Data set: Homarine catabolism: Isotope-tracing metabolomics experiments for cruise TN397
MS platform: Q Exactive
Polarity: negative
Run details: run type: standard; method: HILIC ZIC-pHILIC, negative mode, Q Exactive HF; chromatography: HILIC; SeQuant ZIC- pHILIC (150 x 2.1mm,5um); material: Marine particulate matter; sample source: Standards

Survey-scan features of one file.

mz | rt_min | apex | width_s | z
107.0433 | 1.05 | 6.6e5 | 45 | -
80.9640 | 1.07 | 9.4e5 | 5 | -
61.9871 | 1.17 | 4.1e6 | 10 | -
91.0290 | 1.20 | 1.6e6 | 45 | -
132.0558 | 1.20 | 1.1e6 | 57 | -
92.0243 | 1.22 | 9.1e5 | 15 | -
298.9431 | 1.23 | 9.4e5 | 7 | -
61.0166 | 1.30 | 8.8e5 | 5 | -
149.0269 | 1.33 | 2.9e6 | 7 | 1
144.9639 | 1.33 | 6.9e5 | 6 | -
61.0173 | 1.33 | 6.0e5 | 4 | -
92.0243 | 1.37 | 7.0e5 | 5 | -
61.9871 | 1.42 | 4.1e6 | 16 | -
80.9640 | 1.43 | 1.1e6 | 23 | -
157.1226 | 1.45 | 1.2e6 | 5 | 1
261.1346 | 1.45 | 5.7e5 | 7 | 1
61.9871 | 1.52 | 4.0e6 | 5 | -
247.1188 | 1.52 | 1.9e6 | 6 | 1
143.1069 | 1.52 | 9.6e5 | 6 | 1
231.0873 | 1.54 | 1.0e6 | 5 | 1
99.0077 | 1.54 | 7.4e5 | 6 | -
281.0525 | 1.55 | 1.1e7 | 7 | 1
149.0269 | 1.55 | 3.4e6 | 7 | 1
91.0290 | 1.61 | 1.7e6 | 27 | -
92.0243 | 1.61 | 1.3e6 | 10 | -
107.0433 | 1.61 | 8.0e5 | 25 | -
129.0911 | 1.63 | 6.1e5 | 6 | -
233.1029 | 1.64 | 9.5e5 | 7 | 1
61.9871 | 1.66 | 4.3e6 | 10 | -
217.0715 | 1.67 | 7.0e5 | 5 | -
99.0077 | 1.67 | 6.7e5 | 9 | -
61.0166 | 1.69 | 9.0e5 | 8 | -
163.0757 | 1.71 | 1.7e6 | 8 | 1
112.9845 | 1.72 | 1.1e6 | 5 | -
171.0479 | 1.75 | 4.2e6 | 5 | 1
127.0577 | 1.75 | 6.7e5 | 5 | -
61.9871 | 1.77 | 4.3e6 | 5 | -
175.0969 | 1.78 | 5.8e5 | 5 | -
107.0491 | 1.80 | 4.7e6 | 8 | 1
80.9640 | 1.80 | 1.0e6 | 15 | -
137.0235 | 1.83 | 7.8e7 | 5 | 1
93.0334 | 1.83 | 2.4e7 | 5 | 1
61.9871 | 1.83 | 4.6e6 | 14 | -
115.0754 | 1.84 | 3.2e6 | 5 | 1
73.0283 | 1.86 | 1.1e6 | 7 | -
145.0861 | 1.93 | 2.2e6 | 6 | 1
80.9640 | 1.93 | 9.5e5 | 6 | -
92.0242 | 1.98 | 1.1e6 | 4 | -
147.0112 | 2.01 | 1.2e7 | 5 | 1
161.0811 | 2.03 | 6.4e6 | 5 | 1
91.0290 | 2.04 | 2.1e6 | 18 | -
82.0399 | 2.04 | 1.8e6 | 9 | -
92.0243 | 2.04 | 1.4e6 | 18 | 1
132.0557 | 2.04 | 1.3e6 | 21 | -
76.9868 | 2.04 | 1.1e6 | 4 | -
61.0165 | 2.04 | 1.1e6 | 5 | -
120.0557 | 2.04 | 9.5e5 | 19 | 1
107.0433 | 2.04 | 9.3e5 | 17 | -
121.0509 | 2.04 | 7.0e5 | 19 | -
217.0715 | 2.04 | 6.8e5 | 6 | 1
130.0401 | 2.04 | 6.8e5 | 19 | -
61.0174 | 2.06 | 6.5e5 | 14 | -
99.0076 | 2.09 | 3.6e7 | 6 | 1
145.0497 | 2.09 | 2.7e7 | 6 | 1
82.0399 | 2.13 | 1.2e6 | 16 | -
101.0597 | 2.18 | 5.2e6 | 6 | 1
131.0704 | 2.19 | 3.0e7 | 5 | 1
85.0283 | 2.19 | 2.4e6 | 6 | 1
91.0290 | 2.19 | 1.6e6 | 9 | -
61.0172 | 2.19 | 7.8e5 | 9 | -
61.9871 | 2.23 | 4.7e6 | 14 | -
91.0209 | 2.23 | 4.5e6 | 6 | -
187.0607 | 2.23 | 6.2e5 | 6 | -
101.0233 | 2.24 | 1.3e7 | 15 | -
61.0007 | 2.24 | 7.7e5 | 18 | -
149.0269 | 2.26 | 8.0e7 | 4 | 1
150.0264 | 2.26 | 5.9e5 | 4 | -
147.0654 | 2.27 | 2.4e7 | 4 | 1
121.0284 | 2.27 | 1.6e7 | 4 | 1
61.9871 | 2.27 | 4.7e6 | 12 | -
171.0658 | 2.27 | 9.1e5 | 4 | -
83.0127 | 2.27 | 7.9e5 | 5 | -
133.0510 | 2.27 | 6.6e5 | 22 | -
99.0076 | 2.29 | 3.7e7 | 4 | 1
103.0389 | 2.29 | 2.3e7 | 4 | 1
61.9952 | 2.29 | 8.6e6 | 1493 | -
189.0764 | 2.29 | 1.7e6 | 4 | -
129.0547 | 2.29 | 7.9e5 | 5 | -
117.0546 | 2.30 | 6.2e6 | 5 | -
87.0440 | 2.30 | 3.5e6 | 5 | 1
80.9640 | 2.30 | 1.0e6 | 23 | -
78.9177 | 2.30 | 5.7e5 | 5 | -
134.0463 | 2.35 | 8.7e5 | 18 | -
80.9640 | 2.44 | 9.5e5 | 6 | -
91.0290 | 2.46 | 1.7e6 | 14 | -
82.0399 | 2.46 | 1.3e6 | 17 | -
105.0447 | 2.46 | 7.1e5 | 31 | -
99.0076 | 2.53 | 8.2e5 | 8 | -
92.0243 | 2.55 | 8.3e5 | 6 | 1
61.0166 | 2.59 | 6.3e5 | 17 | -
80.9640 | 2.63 | 1.0e6 | 11 | -
80.9640 | 2.69 | 1.0e6 | 8 | -
99.0076 | 2.69 | 6.9e5 | 7 | -
92.0242 | 2.76 | 7.8e5 | 4 | -
99.0076 | 2.79 | 7.1e5 | 4 | -
80.9640 | 2.82 | 1.0e6 | 6 | -
61.9871 | 2.84 | 3.9e6 | 31 | -
92.0243 | 2.84 | 8.9e5 | 5 | -
115.0390 | 2.93 | 7.4e5 | 16 | -
80.9640 | 2.95 | 9.6e5 | 9 | -
92.0243 | 2.99 | 1.0e6 | 9 | -
82.0399 | 3.01 | 1.3e6 | 30 | -
61.9871 | 3.05 | 4.0e6 | 6 | -
241.0831 | 3.05 | 6.4e5 | 35 | -
81.0447 | 3.10 | 6.6e5 | 60 | -
80.9640 | 3.11 | 9.3e5 | 15 | -
92.0243 | 3.17 | 1.2e6 | 15 | 1
61.9871 | 3.30 | 3.8e6 | 9 | -
92.0242 | 3.30 | 7.6e5 | 4 | -
92.0243 | 3.40 | 1.2e6 | 8 | -
76.9868 | 3.40 | 6.5e5 | 4 | -
134.0462 | 3.44 | 6.1e5 | 6 | -
61.9871 | 3.47 | 3.8e6 | 8 | -
134.0462 | 3.51 | 1.2e6 | 5 | -
111.0553 | 3.51 | 5.8e5 | 12 | -
91.0290 | 3.53 | 1.6e6 | 16 | -
82.0399 | 3.53 | 1.5e6 | 22 | -
138.0663 | 3.53 | 9.8e5 | 21 | -
120.0557 | 3.53 | 8.5e5 | 45 | -
61.0166 | 3.63 | 1.0e6 | 8 | -
115.0390 | 3.65 | 8.3e5 | 23 | -
80.9640 | 3.74 | 1.1e6 | 28 | -
102.0266 | 3.80 | 1.2e6 | 13 | -
83.0239 | 3.85 | 2.8e6 | 11 | -
91.0290 | 3.85 | 2.1e6 | 17 | -
81.0447 | 3.85 | 9.4e5 | 11 | -
61.0166 | 3.85 | 9.1e5 | 4 | -
68.0130 | 3.85 | 8.6e5 | 13 | -
121.0509 | 3.85 | 7.3e5 | 13 | -
66.0085 | 3.85 | 6.0e5 | 6 | -
134.0463 | 3.89 | 4.1e6 | 30 | 1
92.0243 | 3.89 | 1.5e6 | 17 | -
107.0433 | 3.89 | 8.4e5 | 76 | -
73.0283 | 3.91 | 8.1e6 | 36 | 1
164.1073 | 3.95 | 2.2e6 | 6 | 1
126.9040 | 4.20 | 3.8e7 | 9 | -
188.9049 | 4.20 | 6.6e5 | 9 | -
82.0399 | 4.23 | 1.7e6 | 25 | -
61.0174 | 4.24 | 7.0e5 | 6 | -
61.9871 | 4.29 | 5.6e6 | 48 | -
61.0166 | 4.38 | 1.1e6 | 10 | -
91.0290 | 4.52 | 1.7e6 | 12 | -
66.0085 | 4.52 | 7.2e5 | 4 | -
91.0290 | 4.64 | 1.7e6 | 8 | -
135.0303 | 4.78 | 3.7e6 | 19 | 1
83.0239 | 4.87 | 2.7e6 | 37 | 1
65.0133 | 4.87 | 2.1e6 | 7 | -
91.0290 | 4.87 | 2.0e6 | 6 | -
82.0399 | 4.87 | 1.9e6 | 20 | -
92.0243 | 4.87 | 1.5e6 | 14 | -
145.0511 | 4.87 | 9.1e5 | 10 | -
111.0553 | 4.87 | 6.3e5 | 23 | -
61.0011 | 5.01 | 7.4e5 | 11 | -
134.0462 | 5.04 | 1.5e6 | 6 | -
62.9961 | 5.06 | 6.3e6 | 1494 | -
61.0167 | 5.06 | 1.6e6 | 6 | -
101.0761 | 5.06 | 1.3e6 | 7 | -
87.0440 | 5.15 | 1.1e6 | 70 | -
283.2645 | 5.18 | 6.4e5 | 388 | -
61.9871 | 5.23 | 5.5e6 | 13 | -
248.9733 | 5.26 | 3.1e7 | 389 | -
134.0463 | 5.32 | 8.5e6 | 20 | -
66.0086 | 5.33 | 6.6e5 | 22 | -
100.9698 | 5.35 | 2.2e6 | 4 | -
92.0243 | 5.35 | 1.4e6 | 9 | -
145.0511 | 5.35 | 1.1e6 | 9 | -
136.0506 | 5.35 | 6.1e5 | 11 | -
101.0774 | 5.36 | 1.3e6 | 5 | -
61.0173 | 5.36 | 1.1e6 | 5 | -
100.7609 | 5.36 | 5.8e5 | 10 | -
101.2866 | 5.38 | 5.9e5 | 30 | -
61.0011 | 5.41 | 7.0e5 | 13 | -
100.7606 | 5.47 | 5.8e5 | 12 | -
61.9871 | 5.48 | 5.7e6 | 16 | -
101.0417 | 5.50 | 1.1e6 | 36 | -
61.0005 | 5.50 | 8.4e5 | 63 | -
103.0275 | 5.56 | 3.7e6 | 62 | -
73.0283 | 5.56 | 2.4e6 | 53 | -
61.9871 | 5.58 | 5.8e6 | 12 | -
117.0182 | 5.59 | 9.4e5 | 87 | -
101.0233 | 5.61 | 5.4e8 | 66 | 1
255.2331 | 5.61 | 9.0e5 | 388 | -
203.0558 | 5.62 | 5.7e5 | 38 | -
100.9699 | 5.64 | 2.6e6 | 6 | -
101.0757 | 5.64 | 1.6e6 | 9 | -
100.0394 | 5.64 | 1.5e6 | 54 | -
82.0287 | 5.67 | 5.6e5 | 13 | -
83.0127 | 5.70 | 2.3e6 | 59 | -
112.0505 | 5.73 | 4.2e6 | 15 | 1
106.0400 | 5.76 | 2.6e7 | 9 | 1
83.0239 | 5.76 | 3.9e6 | 8 | -
91.0291 | 5.76 | 2.7e6 | 9 | -
132.0557 | 5.76 | 1.9e6 | 4 | -
145.0511 | 5.76 | 1.6e6 | 4 | -
120.0557 | 5.76 | 1.4e6 | 9 | -
68.0130 | 5.76 | 1.2e6 | 8 | -
66.0085 | 5.76 | 1.2e6 | 4 | -
133.0510 | 5.76 | 1.1e6 | 6 | -
136.0506 | 5.76 | 9.8e5 | 4 | -
147.0667 | 5.76 | 8.7e5 | 5 | -
90.0087 | 5.76 | 8.6e5 | 4 | -
249.9767 | 5.76 | 7.5e5 | 299 | -
148.0508 | 5.76 | 7.5e5 | 8 | -
163.0618 | 5.76 | 7.5e5 | 8 | -
101.0421 | 5.77 | 8.8e5 | 15 | -
73.0283 | 5.79 | 2.3e6 | 22 | -
61.0007 | 5.85 | 8.6e5 | 25 | -
61.9960 | 5.88 | 9.8e5 | 261 | -
145.0511 | 5.88 | 9.7e5 | 5 | -
105.0446 | 5.88 | 7.5e5 | 5 | -
121.0509 | 5.88 | 7.1e5 | 9 | -
130.0401 | 5.88 | 6.9e5 | 7 | -
93.0082 | 5.88 | 5.7e5 | 4 | -
118.0400 | 5.88 | 5.6e5 | 5 | -
147.0667 | 5.88 | 5.6e5 | 5 | -
61.9871 | 5.92 | 5.5e6 | 5 | -
61.0166 | 5.97 | 1.5e6 | 6 | -
135.9442 | 5.98 | 9.4e5 | 376 | -
124.0506 | 6.03 | 7.2e5 | 5 | -
61.9871 | 6.09 | 4.9e6 | 12 | -
61.0007 | 6.09 | 7.6e5 | 16 | -
61.9871 | 6.23 | 4.9e6 | 47 | -
61.0167 | 6.33 | 1.1e6 | 6 | -
83.0240 | 6.39 | 3.5e6 | 15 | -
132.0558 | 6.39 | 1.5e6 | 4 | -
120.0557 | 6.39 | 1.1e6 | 4 | -
145.0512 | 6.39 | 1.0e6 | 7 | -
121.0510 | 6.39 | 1.0e6 | 4 | -
133.0511 | 6.39 | 7.4e5 | 5 | -
66.0085 | 6.39 | 7.3e5 | 7 | -
148.0509 | 6.39 | 6.9e5 | 4 | -
146.0716 | 6.39 | 6.3e5 | 5 | -
118.0400 | 6.39 | 6.2e5 | 4 | -
163.0618 | 6.39 | 6.0e5 | 4 | -
91.0290 | 6.67 | 1.9e6 | 21 | -
82.0399 | 6.67 | 1.6e6 | 10 | 1
66.0085 | 6.67 | 5.7e5 | 6 | -
121.0509 | 6.68 | 8.7e5 | 10 | -
146.0715 | 6.68 | 6.2e5 | 7 | -
172.0067 | 6.76 | 1.5e7 | 12 | 1
80.9640 | 6.76 | 1.1e6 | 148 | -
104.0423 | 6.82 | 3.3e6 | 6 | -
61.0011 | 6.87 | 6.3e5 | 13 | -
104.0423 | 6.88 | 4.4e6 | 4 | -
76.9689 | 6.90 | 7.1e5 | 191 | -
148.0429 | 6.93 | 1.2e6 | 11 | -
103.0390 | 6.97 | 1.2e8 | 17 | 1
155.0091 | 6.97 | 9.9e6 | 15 | -
61.0166 | 6.97 | 1.3e6 | 7 | -
111.0189 | 7.00 | 9.0e6 | 15 | 1
85.0284 | 7.00 | 4.6e6 | 17 | 1
61.0165 | 7.15 | 6.9e5 | 11 | -
61.0170 | 7.17 | 6.7e5 | 5 | -
130.0864 | 7.29 | 2.6e6 | 13 | 1
146.0450 | 7.29 | 1.6e6 | 27 | -
80.9157 | 7.48 | 4.9e6 | 10 | -
78.9177 | 7.48 | 4.1e6 | 10 | -
95.9512 | 7.51 | 1.1e6 | 14 | -
182.0487 | 7.52 | 2.1e6 | 13 | 1
89.0233 | 7.52 | 1.4e6 | 13 | -
122.9747 | 7.52 | 1.1e6 | 13 | -
244.0497 | 7.52 | 8.1e5 | 13 | -
82.0399 | 7.54 | 1.2e6 | 28 | -
91.0290 | 7.54 | 1.1e6 | 25 | -
121.0509 | 7.54 | 7.4e5 | 8 | -
96.9590 | 7.55 | 6.7e5 | 15 | -
91.0290 | 7.65 | 1.4e6 | 13 | -
121.0509 | 7.65 | 6.1e5 | 5 | -
166.0536 | 7.69 | 2.5e6 | 614 | -
61.9871 | 7.75 | 3.4e6 | 7 | -
61.0166 | 7.85 | 7.3e5 | 12 | -
61.9871 | 7.89 | 3.2e6 | 38 | -
91.0290 | 7.89 | 1.0e6 | 5 | -
93.0447 | 7.91 | 3.8e6 | 13 | 1
91.0290 | 8.06 | 1.3e6 | 12 | -
82.0399 | 8.06 | 1.1e6 | 21 | -
267.0737 | 8.09 | 3.9e6 | 15 | 1
146.0814 | 8.17 | 1.3e6 | 14 | -
132.0557 | 8.17 | 1.1e6 | 12 | 1
146.0715 | 8.17 | 7.6e5 | 4 | -
91.0290 | 8.18 | 1.3e6 | 14 | -
116.0706 | 8.35 | 1.4e6 | 11 | 1
80.9640 | 8.35 | 9.6e5 | 41 | -
95.9790 | 8.48 | 6.7e5 | 248 | -
80.9640 | 8.57 | 8.7e5 | 26 | -
208.9342 | 8.57 | 6.3e5 | 12 | -
102.0549 | 8.57 | 5.9e5 | 15 | -
103.0389 | 8.58 | 1.3e6 | 15 | -
96.9687 | 8.58 | 9.1e5 | 16 | -
91.0290 | 8.60 | 1.1e6 | 15 | -
121.0509 | 8.60 | 8.8e5 | 4 | -
61.0166 | 8.63 | 7.0e5 | 20 | -
180.0660 | 8.82 | 1.9e6 | 12 | 1
91.0290 | 8.82 | 9.9e5 | 23 | -
164.0379 | 8.96 | 1.7e6 | 13 | -
103.0389 | 9.02 | 9.6e5 | 24 | -
94.9795 | 9.04 | 1.3e7 | 507 | -
76.9688 | 9.04 | 9.2e5 | 158 | -
61.0165 | 9.04 | 6.1e5 | 6 | -
91.0290 | 9.08 | 8.8e5 | 7 | -
80.9640 | 9.11 | 1.1e6 | 26 | -
71.0127 | 9.16 | 1.1e6 | 12 | -
91.0290 | 9.17 | 1.1e6 | 4 | -
128.0707 | 9.20 | 1.1e6 | 12 | 1
187.1082 | 9.25 | 4.5e6 | 13 | 1
103.0389 | 9.25 | 9.0e5 | 5 | -
219.0871 | 9.34 | 2.0e6 | 12 | 1
109.0395 | 9.35 | 1.5e6 | 24 | -
80.9640 | 9.44 | 8.1e5 | 12 | -
61.0174 | 9.50 | 6.8e5 | 7 | -
109.0396 | 9.52 | 1.2e6 | 9 | -
132.0558 | 9.52 | 1.1e6 | 10 | -
91.0290 | 9.52 | 1.0e6 | 20 | -
114.0550 | 9.53 | 8.3e5 | 12 | 1
383.1147 | 9.58 | 1.7e6 | 13 | 1
172.9573 | 9.67 | 1.4e6 | 27 | -
80.9640 | 9.73 | 1.0e6 | 18 | -
61.9959 | 9.79 | 6.2e5 | 56 | -
61.0006 | 9.79 | 5.9e5 | 131 | -
73.0283 | 9.81 | 8.2e5 | 10 | -
103.0390 | 9.82 | 1.5e7 | 9 | 1
117.0183 | 9.82 | 6.2e6 | 9 | 1
203.0558 | 9.82 | 3.2e6 | 9 | 1
85.0283 | 9.82 | 2.3e6 | 9 | 1
160.0608 | 9.87 | 6.0e6 | 9 | 1
142.0501 | 9.87 | 9.8e5 | 9 | 1
61.9871 | 9.88 | 2.4e6 | 9 | -
91.0290 | 9.91 | 8.2e5 | 13 | -
118.0499 | 9.91 | 6.3e5 | 8 | -
61.9871 | 10.02 | 2.3e6 | 15 | -
109.0396 | 10.03 | 2.1e6 | 21 | 1
132.0558 | 10.03 | 1.8e6 | 7 | 1
121.0509 | 10.03 | 1.3e6 | 4 | -
82.0399 | 10.03 | 1.3e6 | 7 | -
91.0290 | 10.03 | 1.3e6 | 12 | -
145.0511 | 10.03 | 1.0e6 | 6 | -
120.0557 | 10.03 | 7.5e5 | 9 | 1
136.0507 | 10.03 | 6.9e5 | 9 | -
133.0510 | 10.03 | 6.7e5 | 4 | -
148.0508 | 10.03 | 6.5e5 | 6 | -
66.0085 | 10.03 | 5.8e5 | 4 | -
61.0166 | 10.06 | 8.2e5 | 6 | -
91.0290 | 10.32 | 1.1e6 | 13 | -
121.0509 | 10.34 | 6.4e5 | 7 | -
61.0167 | 10.37 | 8.9e5 | 5 | -
61.9871 | 10.40 | 2.4e6 | 30 | -
154.0614 | 10.40 | 1.8e6 | 17 | 1
118.0499 | 10.46 | 1.5e6 | 14 | 1
91.0290 | 10.48 | 7.6e5 | 11 | -
117.0182 | 10.48 | 7.1e5 | 20 | 1
288.1204 | 10.49 | 2.2e6 | 18 | 1
135.9442 | 10.49 | 6.4e5 | 113 | -
187.0607 | 10.54 | 1.4e6 | 15 | -
61.0166 | 10.56 | 8.0e5 | 10 | -
91.0290 | 10.63 | 9.9e5 | 7 | -
132.0558 | 10.63 | 8.0e5 | 39 | -
92.0243 | 10.63 | 6.9e5 | 18 | 1
131.0453 | 10.72 | 8.9e5 | 10 | 1
173.0449 | 10.77 | 3.0e6 | 11 | 1
93.0334 | 10.80 | 6.1e5 | 27 | -
145.0610 | 10.81 | 1.1e6 | 25 | -
80.9640 | 10.81 | 9.5e5 | 26 | -
103.0390 | 10.83 | 6.4e5 | 46 | -
61.9871 | 10.88 | 2.3e6 | 12 | -
91.0290 | 10.95 | 9.3e5 | 16 | -
74.9926 | 10.95 | 6.7e5 | 67 | -
95.9790 | 11.01 | 7.5e5 | 199 | -
130.0500 | 11.09 | 9.3e5 | 16 | 1
154.9466 | 11.15 | 6.2e5 | 102 | -
353.0599 | 11.15 | 5.7e5 | 34 | -
91.0290 | 11.20 | 8.8e5 | 7 | -
61.0166 | 11.20 | 6.8e5 | 13 | -
61.9871 | 11.25 | 2.2e6 | 49 | -
94.9892 | 11.31 | 8.1e5 | 28 | -
172.9573 | 11.34 | 2.1e6 | 117 | -
90.9702 | 11.37 | 6.1e5 | 95 | -
76.9689 | 11.46 | 7.6e5 | 43 | -
96.9763 | 11.54 | 5.7e5 | 39 | -
61.0167 | 11.57 | 7.7e5 | 7 | -
318.0962 | 11.57 | 6.5e5 | 12 | 1
171.0057 | 11.57 | 5.9e5 | 13 | -
88.0393 | 11.60 | 7.3e5 | 10 | -
80.9640 | 11.63 | 7.5e5 | 6 | -
74.9926 | 11.64 | 9.0e5 | 42 | -
61.0174 | 11.69 | 5.7e5 | 5 | -
80.9640 | 11.70 | 8.0e5 | 4 | -
146.0450 | 11.72 | 1.4e6 | 17 | 1
91.0290 | 11.75 | 7.8e5 | 9 | -
109.0396 | 11.86 | 1.3e6 | 45 | -
91.0290 | 11.86 | 9.9e5 | 10 | -
